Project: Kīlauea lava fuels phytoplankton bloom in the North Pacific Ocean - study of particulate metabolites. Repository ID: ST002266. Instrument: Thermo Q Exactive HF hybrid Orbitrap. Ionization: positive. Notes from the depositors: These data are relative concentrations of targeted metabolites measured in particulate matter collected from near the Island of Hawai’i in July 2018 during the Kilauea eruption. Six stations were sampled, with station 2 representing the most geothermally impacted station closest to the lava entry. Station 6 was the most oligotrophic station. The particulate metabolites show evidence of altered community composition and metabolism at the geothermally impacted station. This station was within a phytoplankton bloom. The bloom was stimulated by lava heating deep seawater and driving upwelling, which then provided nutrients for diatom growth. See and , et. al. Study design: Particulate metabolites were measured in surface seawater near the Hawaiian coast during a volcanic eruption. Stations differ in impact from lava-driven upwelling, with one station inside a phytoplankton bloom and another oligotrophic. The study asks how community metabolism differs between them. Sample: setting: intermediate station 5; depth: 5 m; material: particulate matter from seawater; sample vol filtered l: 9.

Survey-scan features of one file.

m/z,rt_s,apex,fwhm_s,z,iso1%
167.9986,61,5.2e4,3,-,-
143.0107,61,5.0e4,8,-,-
253.9374,61,4.9e4,3,-,-
93.0452,61,4.6e5,2,-,-
294.0738,61,3.1e5,2,-,-
186.1125,61,2.4e5,3,-,-
161.0321,61,2.0e5,2,-,-
259.1051,61,1.4e5,2,-,-
340.0534,61,1.2e5,2,-,-
344.0652,61,8.4e4,1,-,-
169.1222,61,5.0e4,2,-,-
110.0604,61,4.7e4,3,-,-
169.9645,61,4.6e4,3,-,-
203.1391,61,4.8e5,2,-,-
175.0787,61,2.4e5,2,-,-
131.9299,61,1.6e5,101,-,-
183.5979,61,1.3e5,2,-,-
182.5900,61,9.7e4,5,-,-
168.0254,61,8.1e4,19,-,-
215.1391,61,8.0e4,5,-,-
295.0959,61,7.3e4,3,-,-
338.0233,61,7.1e4,2,-,-
340.0213,61,6.9e4,2,-,-
122.0369,61,6.6e4,5,-,-
219.9291,61,5.7e4,20,-,-
279.1592,61,5.1e4,4,-,-
153.1274,61,5.0e4,54,-,-
160.9289,61,4.5e4,4,-,-
273.0892,62,6.7e5,2,1,15
160.1080,62,3.6e5,2,-,-
203.9979,62,7.9e4,19,-,-
204.9949,62,7.4e4,22,-,-
291.0699,62,6.6e5,2,1,12
269.0880,62,4.5e5,2,-,-
269.1013,62,6.9e4,2,-,-
141.0910,62,1.3e5,53,-,-
206.1210,62,1.0e5,3,-,-
180.0444,62,5.9e4,5,-,-
245.1207,62,5.8e4,1,-,-
187.1441,62,5.7e4,3,-,-
171.0628,62,5.5e4,5,-,-
158.1176,63,2.8e5,3,-,-
222.1158,63,2.5e5,3,-,-
122.0602,63,2.1e5,2,-,-
111.0920,63,2.1e5,2,-,-
191.0736,63,7.1e4,2,-,-
130.0863,63,6.0e4,11,-,-
170.9609,63,5.9e4,121,-,-
169.5637,63,5.2e4,2,-,-
157.0472,63,5.0e4,4,-,-
123.1170,63,4.4e4,3,-,-
149.0598,63,4.4e4,2,-,-
153.0408,63,2.2e5,2,-,-
306.7654,63,4.8e4,2,-,-
185.1536,63,5.3e4,12,-,-
240.1805,64,4.3e5,2,-,-
187.0941,64,2.2e5,2,-,-
212.1492,64,2.0e5,2,-,-
233.0785,64,1.7e5,2,-,-
222.6035,64,8.0e4,18,-,-
135.1016,64,5.6e4,4,-,-
301.1394,64,7.3e5,3,1,14
146.1539,64,6.5e5,3,1,9
159.0277,64,3.9e5,2,-,-
129.0660,64,1.9e5,2,-,-
110.5220,64,1.4e5,5,-,-
182.1037,64,1.3e5,2,-,-
138.0428,64,1.2e5,2,-,-
238.0672,64,1.1e5,3,-,-
160.1332,64,8.5e4,2,-,-
209.1536,64,5.3e4,6,-,-
113.1076,64,4.3e4,3,-,-
231.0839,64,5.4e5,3,-,-
212.0230,64,8.0e4,4,-,-
209.1019,64,5.9e4,2,-,-
368.1470,64,5.9e4,2,-,-
354.0331,64,5.1e4,2,-,-
198.9954,64,4.9e4,1,-,-
142.0863,64,4.9e4,2,-,-
264.9298,64,4.5e4,2,-,-
318.9749,64,4.5e4,3,-,-
171.1015,64,4.4e4,2,-,-
127.0504,65,1.9e5,2,-,-
196.0466,65,9.3e4,9,-,-
184.0465,65,9.3e4,2,-,-
234.1157,65,7.2e4,2,-,-
169.0667,65,4.4e4,3,-,-
199.1805,65,1.2e5,3,-,-
200.0075,65,4.8e4,8,-,-
277.1258,65,7.5e5,3,1,9
181.1273,65,4.9e5,2,-,-
272.1703,65,9.7e4,3,-,-
262.9126,65,7.5e4,29,-,-
166.0725,65,7.3e4,2,-,-
259.1153,65,7.1e4,2,-,-
121.0650,65,5.8e4,10,-,-
176.9521,65,4.2e4,3,-,-
152.0567,65,5.1e5,3,-,-
144.1383,65,1.9e5,3,-,-
219.1339,65,1.7e5,4,-,-
252.0455,65,6.4e4,26,-,-
284.0990,66,6.1e5,2,1,13
186.0386,66,3.4e5,2,-,-
343.1500,66,3.3e5,3,1,16
306.0809,66,1.6e5,2,-,-
180.5747,66,1.2e5,5,-,-
193.9237,66,4.2e4,7,-,-
263.1496,66,1.3e5,4,-,-
109.0227,66,1.3e5,26,-,-
257.6079,66,8.9e4,3,-,-
217.1545,66,8.8e4,4,-,-
246.1448,66,7.9e4,4,-,-
192.1130,66,7.2e4,3,-,-
208.0207,66,5.3e4,1,-,-
167.5485,66,4.8e4,19,-,-
327.1125,66,4.7e4,2,-,-
239.9667,66,4.1e4,2,-,-
189.1234,66,1.7e5,5,-,-
294.1812,66,1.0e5,3,-,-
210.1237,66,8.1e4,2,-,-
143.0703,66,7.4e4,36,-,-
137.0018,66,5.0e4,22,-,-
144.0655,66,4.7e4,2,-,-
233.9670,66,4.7e4,24,-,-
217.9538,66,4.4e4,2,-,-
165.0910,67,1.1e5,5,-,-
99.0141,67,9.2e4,11,-,-
183.0628,67,4.8e4,4,-,-
157.0472,67,4.7e4,23,-,-
127.1248,67,2.6e5,2,-,-
173.1302,67,2.5e5,2,-,-
223.0938,67,2.1e5,11,-,-
109.0922,67,5.9e4,2,-,-
110.5220,67,1.2e5,4,-,-
159.9619,67,4.8e4,118,-,-
206.1387,68,2.1e5,2,-,-
107.0495,68,9.9e4,3,-,-
96.0448,68,8.3e4,17,-,-
188.0681,68,6.7e4,2,-,-
228.1205,68,6.6e4,2,-,-
111.0920,68,5.4e4,8,-,-
200.9912,68,5.4e4,12,-,-
257.8886,68,4.5e4,3,-,-
103.0546,68,6.1e5,3,1,10
149.0597,68,1.1e5,3,-,-
131.0492,68,8.7e4,2,-,-
113.0964,68,4.3e4,3,-,-
162.1044,68,3.9e4,2,-,-
210.0502,68,1.0e5,2,-,-
288.1077,68,8.7e4,2,-,-
93.0704,68,5.5e4,16,-,-
159.5597,68,5.1e4,7,-,-
165.0910,69,1.5e5,8,-,-
147.0804,69,5.9e4,9,-,-
113.1076,69,4.4e4,7,-,-
171.0075,69,3.7e4,6,-,-
260.1605,69,2.1e5,5,-,-
203.1390,69,1.8e5,5,-,-
230.0594,69,1.4e5,3,-,-
216.0951,69,1.1e5,19,-,-
137.0961,69,6.9e4,20,-,-
268.1040,69,5.9e4,2,-,-
193.0652,69,5.0e4,3,-,-
194.0097,69,4.2e4,3,-,-
166.0612,69,9.1e4,3,-,-
99.0139,69,5.9e4,3,-,-
183.9884,69,5.6e4,17,-,-
183.1016,70,1.4e5,13,-,-
162.0774,70,1.4e5,3,-,-
307.1264,70,1.1e5,4,-,-
246.1700,70,7.5e4,6,-,-
241.1045,70,7.4e4,10,-,-
218.1385,70,5.5e4,8,-,-
169.5636,70,5.0e4,3,-,-
127.1119,70,4.9e4,24,-,-
135.0805,70,3.6e4,5,-,-
111.0124,70,3.5e4,8,-,-
252.1091,70,2.6e5,3,-,-
156.0141,70,4.7e4,14,-,-
252.8008,70,3.8e4,3,-,-
180.0444,70,3.5e4,3,-,-
233.1495,71,1.1e5,5,-,-
200.1644,71,6.7e4,2,-,-
119.0858,71,9.8e4,19,-,-
110.5219,71,9.3e4,2,-,-
187.0941,71,7.5e4,3,-,-
173.9594,71,4.0e4,5,-,-
223.0635,71,3.9e4,3,-,-
129.0526,71,3.5e4,5,-,-
136.0216,71,3.3e4,2,-,-
313.1757,71,2.7e5,3,1,20
163.0753,71,3.9e4,3,-,-
244.9468,71,3.8e4,3,-,-
112.0760,71,3.6e4,4,-,-
149.9404,72,2.7e5,96,-,-
99.0140,72,6.5e4,5,-,-
113.0964,72,4.7e4,10,-,-
216.0963,72,1.3e5,14,-,-
119.0606,72,9.5e4,4,-,-
170.0270,72,8.3e4,173,-,-
166.9431,72,7.6e4,52,-,-
248.0506,72,6.7e4,150,-,-
198.0622,72,5.4e4,2,-,-
182.0673,73,2.4e5,3,-,-
156.1019,73,2.0e5,3,-,-
180.0516,73,7.1e4,3,-,-
90.9482,73,1.1e5,26,-,-
180.1594,73,1.0e5,3,-,-
110.5219,73,9.9e4,1,-,-
146.1539,73,9.3e4,2,-,-
196.0945,73,6.5e4,2,-,-
213.9693,73,4.8e4,53,-,-
151.0753,73,4.4e4,4,-,-
391.2842,73,4.2e4,5,-,-
151.9786,73,4.2e4,3,-,-
121.1014,73,3.5e4,11,-,-
311.2077,73,9.4e4,2,-,-
117.0913,73,8.7e4,2,-,-
180.5738,73,6.8e4,6,-,-
137.0458,74,8.4e5,3,1,7
159.9691,74,3.8e5,153,-,-
297.1921,74,1.9e5,3,-,-
122.0602,74,1.7e5,19,-,-
322.1874,74,1.1e5,3,-,-
195.9587,74,1.0e5,51,-,-
241.0293,74,4.5e4,7,-,-
161.0960,74,4.1e4,2,-,-
104.0710,74,3.8e4,3,-,-
340.7934,74,3.6e4,3,-,-
114.9718,74,2.7e5,151,-,-
110.5219,74,1.1e5,2,-,-
275.0750,74,8.4e4,2,-,-
169.5636,74,7.4e4,7,-,-
222.6043,74,6.2e4,3,-,-
125.9612,74,5.8e4,22,-,-
135.9454,74,4.9e4,8,-,-
153.0737,74,3.5e4,3,-,-
145.0001,74,7.4e4,148,-,-
350.1809,74,6.7e4,4,-,-
160.0228,74,6.6e4,31,-,-
235.0998,74,5.4e4,2,-,-
269.1132,74,5.1e4,3,-,-
171.0628,74,4.5e4,4,-,-
201.0732,74,4.4e4,1,-,-
100.0332,74,4.2e4,9,-,-
117.9547,74,4.1e4,6,-,-
306.1579,75,5.1e4,2,-,-
330.2022,75,3.8e4,2,-,-
118.9676,75,3.5e4,5,-,-
219.0474,75,4.0e5,173,-,-
172.9907,75,3.7e4,12,-,-
106.0655,75,3.7e4,4,-,-
239.1026,75,6.0e4,3,-,-
184.5399,75,4.0e4,3,-,-
169.0664,75,3.9e4,6,-,-
119.0494,76,8.6e4,3,-,-
99.0141,76,6.9e4,4,-,-
167.0697,76,4.9e4,5,-,-
136.0216,76,3.8e4,9,-,-
181.9882,76,3.7e4,3,-,-
232.1195,76,3.4e4,2,-,-
296.6056,76,3.3e5,3,2,18
139.0730,76,2.2e5,3,-,-
313.2233,76,2.1e5,3,-,-
111.0607,76,1.7e5,3,-,-
122.5686,76,1.2e5,3,-,-
301.1150,76,9.4e4,4,-,-
102.0554,76,9.1e4,7,-,-
226.0924,76,7.7e4,2,-,-
203.0764,76,6.7e4,2,-,-
185.0659,76,5.0e4,3,-,-
201.0435,76,4.8e4,2,-,-
242.0700,76,4.7e4,1,-,-
160.9289,76,4.1e4,5,-,-
144.0042,76,3.7e4,3,-,-
126.9556,76,3.6e4,4,-,-
99.0809,76,1.7e5,6,-,-
128.0545,76,7.7e4,3,-,-
359.2288,76,4.4e4,2,-,-
127.0391,76,3.7e4,3,-,-
239.9666,76,3.7e4,2,-,-
261.1444,76,4.4e5,6,1,13
110.5220,76,1.2e5,4,-,-
151.9374,76,9.3e4,71,-,-
283.1264,76,7.1e4,5,-,-
180.1194,76,5.4e4,2,-,-
130.0863,76,4.8e4,9,-,-
181.1273,76,4.2e4,2,-,-
167.0692,76,4.0e4,3,-,-
197.1222,77,1.3e5,3,-,-
129.0530,77,3.5e4,5,-,-
155.1066,77,6.7e4,87,-,-
107.0495,77,4.6e4,23,-,-
101.0965,77,4.2e4,3,-,-
181.1223,77,3.5e4,7,-,-
120.0238,77,7.4e5,20,-,-
116.9722,77,8.7e4,116,-,-
107.9508,77,5.1e4,54,-,-
143.1067,78,1.5e5,4,-,-
98.0605,78,5.4e4,41,-,-
214.0640,78,5.1e4,17,-,-
183.9883,78,4.9e4,3,-,-
123.1170,78,4.1e4,77,-,-
103.9560,78,3.6e4,3,-,-
100.5104,78,1.2e5,134,-,-
135.0441,78,5.9e4,22,-,-
110.0604,78,4.2e4,7,-,-
193.0653,78,4.1e4,5,-,-
210.0583,78,3.7e5,313,-,-
277.1048,78,1.6e5,3,-,-
122.0369,78,4.7e4,7,-,-
214.1151,78,4.6e4,15,-,-
163.0753,78,4.0e4,29,-,-
161.0961,78,3.3e4,4,-,-
141.9835,79,1.0e5,27,-,-
99.0140,79,6.7e4,2,-,-
107.0859,79,6.4e4,53,-,-
234.9470,79,5.5e4,61,-,-
253.1182,79,5.4e4,2,-,-
388.2192,79,5.2e4,3,-,-
280.9931,79,5.1e4,34,-,-
126.0055,79,4.7e4,11,-,-
209.1536,79,4.5e4,13,-,-
263.9259,79,4.4e4,6,-,-
260.1131,79,4.2e4,3,-,-
352.8446,79,3.7e4,3,-,-
201.1098,79,2.0e5,5,-,-
135.9651,79,4.4e4,42,-,-
157.0285,79,4.0e4,5,-,-
135.0805,79,3.7e4,14,-,-
244.9468,79,3.3e4,2,-,-
253.1480,79,9.4e4,2,-,-
180.5746,79,8.7e4,6,-,-
167.0690,79,4.1e4,8,-,-
195.1017,79,4.1e4,12,-,-
193.9238,79,3.7e4,7,-,-
249.9457,79,3.7e4,7,-,-
233.9595,79,3.6e4,6,-,-
110.5220,80,1.1e5,2,-,-
185.0311,80,3.4e4,5,-,-
152.0567,80,7.3e5,3,1,6
275.1101,80,4.3e5,3,1,10
178.1227,80,2.3e5,8,-,-
268.1041,80,2.1e5,3,-,-
270.1548,80,1.0e5,3,-,-
290.0860,80,7.0e4,2,-,-
298.1861,80,6.8e4,3,-,-
223.1077,80,6.7e4,3,-,-
231.1202,80,5.6e4,3,-,-
151.1117,80,4.1e4,116,-,-
169.0657,80,3.5e4,6,-,-
321.1521,80,2.5e5,5,-,-
101.0036,80,1.6e5,3,-,-
253.1282,80,1.2e5,2,-,-
310.1397,80,7.4e4,3,-,-
108.0811,80,5.0e4,17,-,-
154.9803,80,4.0e4,11,-,-
144.0043,80,3.9e4,17,-,-
223.0635,80,3.6e4,12,-,-
210.8558,80,3.6e4,7,-,-
113.0359,80,3.3e4,4,-,-
316.1967,81,1.5e5,4,-,-
170.9936,81,5.1e4,42,-,-
112.5391,81,4.9e4,2,-,-
142.0976,81,3.9e4,2,-,-
173.9591,81,4.0e4,10,-,-
248.8068,81,3.8e4,9,-,-
232.1544,82,3.3e5,3,1,14
110.5220,82,1.6e5,1,-,-
223.0967,82,7.8e4,28,-,-
170.9577,82,6.4e4,122,-,-
150.0852,82,5.3e4,4,-,-
310.8626,82,3.3e4,2,-,-
265.0796,82,5.9e4,2,-,-
196.0068,82,3.7e4,7,-,-
292.1524,82,1.2e5,3,-,-
127.0504,82,1.1e5,3,-,-
186.0276,82,4.6e4,20,-,-
143.0108,82,4.5e4,9,-,-
180.5747,83,7.1e4,5,-,-
178.0862,83,6.2e4,2,-,-
159.5597,83,4.5e4,6,-,-
208.1333,83,1.4e5,3,-,-
183.9883,83,6.1e4,4,-,-
211.0616,83,5.0e4,94,-,-
142.0098,83,4.3e4,8,-,-
308.7626,83,3.5e4,6,-,-
208.8588,83,3.3e4,3,-,-
289.0894,83,5.4e4,4,-,-
263.9259,83,4.1e4,13,-,-
118.9676,83,3.3e4,8,-,-
99.0141,84,7.7e4,5,-,-
256.6338,84,6.1e4,2,-,-
293.1053,84,4.2e4,2,-,-
104.9082,84,3.9e4,12,-,-
126.9556,84,3.8e4,13,-,-
129.0547,84,3.6e4,7,-,-
105.0703,84,4.6e4,12,-,-
359.1813,85,9.4e4,4,-,-
237.0870,85,4.6e4,2,-,-
